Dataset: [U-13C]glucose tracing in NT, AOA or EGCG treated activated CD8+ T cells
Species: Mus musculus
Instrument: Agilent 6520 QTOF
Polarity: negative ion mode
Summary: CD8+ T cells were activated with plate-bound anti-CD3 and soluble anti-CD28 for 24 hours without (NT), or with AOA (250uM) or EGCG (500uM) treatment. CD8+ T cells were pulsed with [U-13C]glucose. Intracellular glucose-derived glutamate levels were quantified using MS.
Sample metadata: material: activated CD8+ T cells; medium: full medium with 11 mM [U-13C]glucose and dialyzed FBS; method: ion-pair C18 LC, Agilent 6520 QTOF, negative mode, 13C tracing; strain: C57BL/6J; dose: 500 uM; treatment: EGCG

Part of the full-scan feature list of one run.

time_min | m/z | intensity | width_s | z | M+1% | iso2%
3.60 | 337.005 | 1.9e3 | 2 | - | - | -
3.60 | 419.009 | 1.8e3 | 3 | - | - | -
3.60 | 531.003 | 1.4e3 | 2 | - | - | -
3.60 | 521.020 | 1.3e3 | 22 | - | - | -
3.61 | 373.008 | 2.8e3 | 10 | - | - | -
3.61 | 103.006 | 2.5e3 | 9 | - | - | -
3.61 | 329.004 | 2.1e3 | 26 | - | - | -
3.61 | 343.007 | 2.0e3 | 19 | - | - | -
3.61 | 216.046 | 1.3e3 | 7 | - | - | -
3.61 | 197.007 | 1.1e3 | 4 | - | - | -
3.61 | 431.011 | 2.1e3 | 3 | - | - | -
3.61 | 219.004 | 1.9e3 | 5 | - | - | -
3.61 | 289.006 | 1.9e3 | 4 | - | - | -
3.61 | 333.013 | 1.8e3 | 4 | - | - | -
3.61 | 409.012 | 1.7e3 | 1 | 1 | 25 | -
3.61 | 192.999 | 1.6e3 | 2 | - | - | -
3.62 | 247.001 | 1.7e3 | 2 | - | - | -
3.62 | 135.011 | 1.5e3 | 7 | - | - | -
3.62 | 491.022 | 1.2e3 | 2 | 1 | 35 | -
3.62 | 267.008 | 3.7e3 | 32 | - | - | -
3.62 | 242.995 | 1.5e3 | 2 | - | - | -
3.62 | 187.026 | 1.3e3 | 2 | - | - | -
3.62 | 244.997 | 2.9e3 | 2 | - | - | -
3.62 | 451.012 | 1.7e3 | 6 | - | - | -
3.62 | 393.011 | 1.6e3 | 2 | - | - | -
3.62 | 457.011 | 1.5e3 | 7 | - | - | -
3.62 | 193.002 | 1.4e3 | 1 | - | - | -
3.62 | 529.020 | 1.2e3 | 4 | - | - | -
3.63 | 381.012 | 2.5e3 | 18 | - | - | -
3.63 | 441.011 | 1.7e3 | 4 | - | - | -
3.63 | 283.008 | 1.7e3 | 7 | - | - | -
3.63 | 360.180 | 1.6e3 | 3 | - | - | -
3.63 | 261.036 | 1.9e3 | 2 | - | - | -
3.63 | 229.002 | 1.7e3 | 8 | - | - | -
3.63 | 377.009 | 1.7e3 | 7 | - | - | -
3.63 | 271.009 | 1.5e3 | 16 | - | - | -
3.63 | 238.997 | 1.4e3 | 4 | - | - | -
3.63 | 233.023 | 1.3e3 | 2 | - | - | -
3.63 | 459.018 | 1.3e3 | 3 | - | - | -
3.63 | 485.010 | 1.2e3 | 2 | - | - | -
